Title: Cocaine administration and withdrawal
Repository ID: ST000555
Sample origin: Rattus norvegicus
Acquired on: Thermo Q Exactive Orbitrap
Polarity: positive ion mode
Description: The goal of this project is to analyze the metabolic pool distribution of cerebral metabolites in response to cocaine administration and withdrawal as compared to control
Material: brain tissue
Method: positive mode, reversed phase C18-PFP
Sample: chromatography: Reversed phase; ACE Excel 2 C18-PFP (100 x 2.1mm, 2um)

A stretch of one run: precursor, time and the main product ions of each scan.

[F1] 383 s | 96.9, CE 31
55.2 26
69.1 75
79.1 100
97.1 11

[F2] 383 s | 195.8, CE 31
164.1 100

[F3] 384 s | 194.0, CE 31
147.0 19
148.0 5
149.0 38
150.1 5
161.2 12
162.0 100
165.0 12
166.0 9
175.1 15
176.1 6
179.9 5

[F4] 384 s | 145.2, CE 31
85.1 15
99.1 26
127.0 100

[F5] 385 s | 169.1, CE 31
107.1 8
123.1 14
137.0 29
140.2 5
141.1 20
150.3 21
151.1 100

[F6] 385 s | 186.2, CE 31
95.0 5
109.4 5
110.1 64
111.2 10
120.0 8
123.1 22
125.1 8
126.1 19
138.0 6
139.1 20
140.1 17
141.1 17
142.3 8
143.2 18
144.1 5
149.1 11
151.2 11
153.1 10
154.0 57
154.9 12
157.1 23
158.1 14
159.0 9
167.1 94
168.2 53
169.0 100
170.0 35
171.8 6

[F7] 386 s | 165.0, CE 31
118.1 15
132.0 66
133.0 100
134.0 37

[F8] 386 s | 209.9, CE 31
139.1 6
163.0 8
164.0 7
167.2 7
178.0 100
191.1 4

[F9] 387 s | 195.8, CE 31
164.0 100

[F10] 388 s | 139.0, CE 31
83.2 7
93.1 4
95.1 10
107.1 24
111.1 5
121.2 100
125.1 5
139.0 5

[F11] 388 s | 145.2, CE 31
85.1 13
99.2 29
127.0 100

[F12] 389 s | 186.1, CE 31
95.1 4
110.1 74
111.1 9
120.1 6
123.2 13
125.1 5
126.1 14
138.2 6
139.1 20
140.2 18
141.1 10
142.2 6
143.0 12
149.2 9
151.2 6
153.1 8
154.0 17
155.1 5
157.2 27
158.2 10
159.1 5
167.1 100
168.2 50
169.1 74
170.1 33

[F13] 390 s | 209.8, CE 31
139.1 5
163.0 8
164.0 6
167.2 4
177.9 100

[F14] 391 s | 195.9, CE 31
164.0 100

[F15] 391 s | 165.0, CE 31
118.0 15
132.0 71
133.0 100
134.0 37

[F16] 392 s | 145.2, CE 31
85.1 12
99.1 27
127.0 100

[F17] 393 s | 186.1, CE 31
95.0 6
104.1 6
109.4 4
110.1 52
111.1 8
120.1 7
123.2 19
125.2 5
126.1 8
138.2 5
139.1 14
140.1 9
141.1 9
142.1 4
143.0 17
149.1 6
150.3 4
151.1 12
153.0 9
153.9 9
155.1 5
157.2 17
158.1 10
167.1 88
168.2 44
169.1 100
170.0 50

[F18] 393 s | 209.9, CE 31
163.1 7
164.1 6
167.1 4
177.9 100

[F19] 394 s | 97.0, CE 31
55.1 11
69.2 17
79.0 100

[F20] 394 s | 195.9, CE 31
164.0 100

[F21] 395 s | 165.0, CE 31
118.0 20
132.0 80
133.0 100
134.0 46

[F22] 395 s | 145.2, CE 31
85.1 12
99.1 31
127.0 100

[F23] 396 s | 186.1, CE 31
77.1 6
95.1 6
104.2 7
110.1 56
111.2 5
120.1 9
123.2 27
125.2 5
126.2 6
138.2 4
139.1 17
140.1 10
141.1 6
142.2 5
143.0 14
149.2 8
151.0 14
153.0 10
154.1 9
157.0 21
158.1 6
167.0 78
168.3 54
169.1 100
170.1 64

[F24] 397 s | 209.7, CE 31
139.2 7
163.0 16
164.0 6
167.1 6
177.9 100
191.0 5
192.1 4

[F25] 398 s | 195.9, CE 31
163.9 100

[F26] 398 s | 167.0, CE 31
107.2 6
120.1 31
121.2 22
123.1 8
125.2 7
134.0 8
135.0 100
138.1 10
139.2 13
148.0 7
149.1 34

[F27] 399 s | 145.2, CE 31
85.1 11
99.1 28
127.0 100

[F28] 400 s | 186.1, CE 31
77.1 4
95.0 6
104.2 6
110.1 49
111.1 6
120.0 8
123.1 23
126.2 5
139.2 14
140.1 9
143.0 10
149.1 8
150.6 6
151.2 11
153.0 8
154.1 5
157.0 18
158.1 8
167.1 79
168.2 40
169.0 100
170.0 54

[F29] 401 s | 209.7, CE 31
139.1 8
163.0 20
164.1 8
167.1 8
177.3 8
177.9 100
191.0 5

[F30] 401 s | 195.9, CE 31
164.1 100

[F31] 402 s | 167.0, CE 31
105.1 5
107.2 9
120.1 49
121.1 39
123.1 10
124.1 6
125.1 7
134.0 10
135.0 100
136.1 6
138.2 14
139.1 18
148.1 11
149.1 64
150.2 6

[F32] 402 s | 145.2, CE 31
85.1 13
99.1 27
127.0 100

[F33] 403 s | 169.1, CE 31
107.2 7
123.2 13
137.0 7
141.1 25
150.2 14
151.1 100

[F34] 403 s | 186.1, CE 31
77.0 6
95.1 8
104.1 9
110.1 43
111.2 6
120.1 11
123.2 26
125.1 4
126.2 7
138.2 5
139.1 15
140.1 8
141.1 5
142.9 18
149.2 5
151.2 14
153.1 7
154.0 6
157.2 15
158.1 6
167.1 76
168.2 49
169.0 100
170.1 78

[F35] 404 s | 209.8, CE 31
139.1 5
163.0 10
164.0 7
167.1 5
177.9 100

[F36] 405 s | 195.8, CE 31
163.9 100

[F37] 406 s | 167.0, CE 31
95.2 7
105.1 6
107.1 13
120.1 72
121.1 61
123.1 16
124.1 7
125.1 12
131.2 5
132.1 4
134.0 11
135.0 100
136.1 5
138.1 21
139.1 33
148.2 17
149.1 75
150.1 9

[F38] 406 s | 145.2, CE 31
85.1 13
99.1 29
127.0 100

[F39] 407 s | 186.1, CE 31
77.1 5
95.1 7
104.1 9
110.1 32
111.2 5
120.1 10
123.1 20
139.1 13
140.2 8
143.0 15
149.2 6
150.6 5
151.2 12
153.1 6
157.1 15
158.1 5
167.1 66
168.3 40
169.1 100
170.0 73

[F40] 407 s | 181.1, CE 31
133.2 61
134.1 100
135.1 27
149.0 90
152.1 13
153.0 5
162.1 10
163.1 21

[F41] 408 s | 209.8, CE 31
139.1 5
163.0 9
164.0 7
167.2 5
177.9 100

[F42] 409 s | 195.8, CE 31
163.2 9
164.0 100
177.1 5
178.1 6

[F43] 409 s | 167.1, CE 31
105.1 8
107.1 16
109.1 8
111.2 6
120.1 76
121.1 79
122.2 5
123.1 18
124.1 8
125.2 17
135.0 62
136.1 6
138.1 20
139.1 39
140.1 7
148.3 13
149.0 100
150.1 25

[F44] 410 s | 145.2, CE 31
85.1 12
99.1 30
127.0 100

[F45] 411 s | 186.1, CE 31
77.0 6
95.0 9
104.1 9
110.1 35
111.2 5
120.0 11
123.2 27
126.1 5
139.1 10
140.1 6
142.5 4
143.1 14
149.3 6
151.1 15
153.1 4
157.1 14
158.2 6
167.1 65
168.3 46
169.1 100
170.0 89

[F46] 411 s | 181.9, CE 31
133.1 48
134.1 100
135.1 44
136.1 6
149.0 25
150.0 4
153.1 5
154.2 8
163.1 11
164.0 15

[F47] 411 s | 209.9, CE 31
139.1 7
163.0 12
164.0 8
167.1 6
177.9 100
192.1 5

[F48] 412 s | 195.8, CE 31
163.1 11
164.0 100
177.1 8
178.0 12

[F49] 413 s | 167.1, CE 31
105.0 9
107.1 12
111.1 4
120.1 92
121.1 65
122.2 5
123.2 21
124.1 8
125.1 11
134.0 6
135.0 30
136.0 5
138.2 20
139.1 35
147.9 16
149.0 100
150.2 12

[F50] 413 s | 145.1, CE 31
85.1 13
99.1 29
127.0 100

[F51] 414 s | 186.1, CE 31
77.2 6
95.1 8
104.2 7
110.1 34
111.1 5
120.1 11
123.1 27
139.1 14
140.2 7
142.9 18
149.2 5
151.0 16
153.0 4
157.1 13
158.2 6
167.0 74
168.3 48
169.1 100
170.1 76
